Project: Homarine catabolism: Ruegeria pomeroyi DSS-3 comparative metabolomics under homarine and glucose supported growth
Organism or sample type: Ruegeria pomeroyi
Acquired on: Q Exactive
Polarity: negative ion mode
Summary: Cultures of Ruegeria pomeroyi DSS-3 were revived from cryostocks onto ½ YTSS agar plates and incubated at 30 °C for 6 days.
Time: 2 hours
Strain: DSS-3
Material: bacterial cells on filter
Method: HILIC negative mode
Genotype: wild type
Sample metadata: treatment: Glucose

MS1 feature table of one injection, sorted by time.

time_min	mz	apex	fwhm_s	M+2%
2.21	152.9854	8.7e4	14	-
2.21	187.0972	5.1e4	7	-
2.21	247.0826	5.0e4	5	-
2.21	227.0563	4.7e4	11	-
2.23	215.0996	3.2e5	4	-
2.23	117.0545	1.6e5	4	-
2.23	129.0546	1.4e5	5	-
2.23	245.0667	1.3e5	4	-
2.23	143.0345	1.3e5	5	-
2.23	99.0075	8.1e4	5	-
2.23	431.2077	7.9e4	5	-
2.23	136.9904	7.2e4	4	-
2.23	870.3182	6.5e4	8	-
2.24	125.0345	3.7e5	4	-
2.24	67.0289	3.6e5	3	-
2.24	162.0776	3.5e5	5	-
2.24	119.0239	3.5e5	5	-
2.24	144.0557	3.4e5	5	-
2.24	198.0779	3.3e5	5	-
2.24	90.0085	3.2e5	5	-
2.24	96.0554	3.2e5	5	-
2.24	98.0235	3.2e5	4	-
2.24	104.0241	3.1e5	5	-
2.24	190.0728	3.1e5	6	-
2.24	135.0553	3.0e5	7	-
2.24	174.0776	3.0e5	6	-
2.24	184.0622	3.0e5	4	-
2.24	160.0508	2.8e5	7	-
2.24	93.0082	2.8e5	5	-
2.24	165.0773	2.7e5	7	-
2.24	139.0502	2.7e5	5	-
2.24	137.0457	2.7e5	6	-
2.24	146.0350	2.6e5	4	-
2.24	158.0463	2.4e5	7	-
2.24	161.0824	2.4e5	7	-
2.24	140.0455	2.4e5	5	-
2.24	111.0188	2.3e5	4	-
2.24	201.0774	2.3e5	4	-
2.24	164.0457	2.2e5	7	-
2.24	113.0344	2.2e5	4	-
2.24	187.0616	2.2e5	4	-
2.24	173.0456	2.2e5	5	-
2.24	174.0665	2.2e5	7	-
2.24	69.0081	2.1e5	7	-
2.24	99.0187	2.0e5	5	-
2.24	127.0502	1.9e5	3	-
2.24	137.0346	1.9e5	4	-
2.24	203.0932	1.9e5	4	-
2.24	123.0664	1.8e5	7	-
2.24	117.0191	1.7e5	4	-
2.24	116.0242	1.7e5	6	-
2.24	228.0887	1.6e5	7	-
2.24	185.0823	1.5e5	4	-
2.24	230.1046	1.5e5	7	-
2.24	138.0297	1.5e5	5	-
2.24	96.0078	1.5e5	4	-
2.24	210.0780	1.4e5	5	-
2.24	100.0392	1.4e5	7	-
2.24	99.0551	1.4e5	3	-
2.24	85.9983	1.3e5	4	-
2.24	85.0394	1.3e5	4	-
2.24	101.0344	1.2e5	4	-
2.24	158.0715	1.1e5	6	-
2.24	159.0297	1.1e5	4	-
2.24	110.0236	1.1e5	7	-
2.24	239.1049	1.1e5	6	-
2.24	156.0558	1.1e5	6	-
2.24	199.0611	1.0e5	7	-
2.24	119.0603	9.6e4	5	-
2.24	183.0666	9.5e4	6	-
2.24	169.0509	9.2e4	5	-
2.24	140.0093	9.2e4	11	-
2.24	114.0548	9.0e4	5	-
2.24	196.0621	7.0e4	7	-
2.24	227.3322	4.6e4	25	-
2.24	100.0028	4.3e4	7	-
2.24	199.0976	3.3e4	7	-
2.26	167.0568	1.3e5	9	-
2.26	87.0075	1.2e5	8	-
2.26	114.0185	1.0e5	7	-
2.26	215.0558	9.2e4	8	-
2.26	221.0806	9.1e4	7	-
2.26	116.0341	4.6e4	6	-
2.29	195.9053	1.3e5	40	-
2.29	61.0366	4.0e4	19	-
2.31	78.9176	4.1e4	26	-
2.31	146.0238	4.0e4	24	-
2.32	61.0257	4.8e4	14	-
2.32	115.0025	3.5e4	9	-
2.34	61.0164	1.8e5	9	-
2.34	272.8833	1.2e5	38	-
2.34	61.0358	9.5e4	24	-
2.34	196.9027	4.6e4	19	-
2.35	164.0344	5.0e4	33	-
2.35	165.0194	3.5e4	14	-
2.37	61.0205	4.4e4	11	-
2.37	126.0297	3.7e4	12	-
2.37	82.9597	3.3e4	26	-
2.38	61.0006	2.6e5	64	-
2.38	154.9977	4.0e4	13	-
2.40	87.0188	3.8e4	39	-
2.42	126.9861	5.2e4	18	-
2.42	192.9108	4.5e4	73	-
2.42	79.9561	4.4e4	17	-
2.42	174.9612	4.3e4	20	-
2.42	129.0294	3.7e4	15	-
2.42	293.8910	3.3e4	11	-
2.43	117.0909	4.0e4	9	-
2.43	72.9919	3.5e4	9	-
2.43	206.1625	3.4e4	25	-
2.45	169.0974	1.1e5	35	-
2.45	339.1998	4.1e4	14	-
2.46	96.9589	3.7e5	23	-
2.46	66.0085	1.3e5	6	-
2.46	128.0091	5.3e4	20	-
2.46	160.0620	3.8e4	14	-
2.48	202.0728	6.4e4	21	-
2.48	123.0665	5.9e4	15	-
2.48	185.0823	5.4e4	17	-
2.48	135.0553	5.0e4	23	-
2.48	225.0890	4.8e4	23	-
2.48	84.0191	4.4e4	15	-
2.48	61.0069	4.3e4	12	-
2.48	137.0459	4.2e4	13	-
2.48	94.0034	3.9e4	7	-
2.48	156.0558	3.8e4	15	-
2.48	150.0299	3.7e4	15	-
2.51	84.0272	6.2e4	9	-
2.51	61.0040	5.4e4	22	-
2.51	234.9214	4.2e4	15	-
2.51	132.0192	3.9e4	12	-
2.51	122.9665	3.5e4	16	-
2.53	210.0781	6.4e4	12	-
2.53	127.0026	4.7e4	22	-
2.54	71.0126	4.1e4	30	-
2.56	194.0755	4.3e4	24	-
2.56	126.9039	4.3e4	21	-
2.56	103.0388	3.4e4	5	-
2.56	140.0455	3.3e4	13	-
2.56	200.0571	3.3e4	10	-
2.57	249.0226	2.0e5	13	-
2.57	114.9350	4.6e4	19	-
2.57	104.0242	3.4e4	19	-
2.59	234.9322	3.5e4	17	-
2.62	115.0057	5.1e4	86	-
2.62	72.9918	3.6e4	22	-
2.64	61.0173	1.1e5	12	-
2.64	80.0105	5.8e4	67	-
2.64	227.3253	5.3e4	33	-
2.64	286.9121	4.6e4	15	-
2.64	123.9009	4.3e4	36	-
2.67	123.0188	5.2e4	52	-
2.69	215.0094	5.1e4	15	-
2.69	250.1447	3.3e4	28	-
2.70	227.3201	3.4e4	5	-
2.70	234.9213	3.3e4	16	-
2.72	61.0166	2.8e5	13	-
2.72	123.0664	4.0e4	4	-
2.72	61.0266	3.9e4	8	-
2.73	238.1276	5.8e4	27	-
2.75	78.9656	1.3e5	61	-
2.75	121.0032	3.5e4	10	-
2.77	311.9018	4.4e4	33	-
2.77	157.0113	3.9e4	30	-
2.82	214.0808	6.8e4	8	-
2.83	112.9981	1.0e5	53	-
2.83	85.0395	5.7e4	33	-
2.83	474.2860	5.4e4	28	-
2.83	117.0546	3.8e4	14	-
2.83	196.9029	3.4e4	11	-
2.83	157.0862	3.4e4	25	-
2.85	173.0824	1.1e5	19	-
2.85	146.0350	6.4e4	27	-
2.85	114.9350	4.6e4	36	-
2.85	176.0570	3.7e4	7	-
2.85	257.0780	3.4e4	19	-
2.85	155.0354	3.4e4	10	-
2.86	111.0188	1.4e5	23	-
2.86	110.0428	6.8e4	9	-
2.86	174.0777	6.1e4	11	-
2.86	133.0590	5.9e4	11	-
2.86	84.0272	5.3e4	27	-
2.86	135.0302	5.0e4	13	-
2.86	188.0570	3.8e4	11	-
2.86	228.0887	3.6e4	8	-
2.89	148.0618	4.9e4	18	-
2.89	174.9613	4.5e4	16	-
2.91	95.0602	3.5e4	10	-
2.93	61.0054	6.6e4	52	-
2.94	145.0510	3.9e5	11	-
2.94	121.0508	3.6e5	11	-
2.94	130.0400	3.4e5	10	-
2.94	133.0509	3.2e5	11	-
2.94	131.0353	3.1e5	4	-
2.94	171.0669	2.8e5	10	-
2.94	157.0510	2.7e5	10	-
2.94	118.0399	2.6e5	10	-
2.94	147.0666	2.2e5	11	-
2.94	148.0507	2.2e5	11	-
2.94	159.0668	2.1e5	11	-
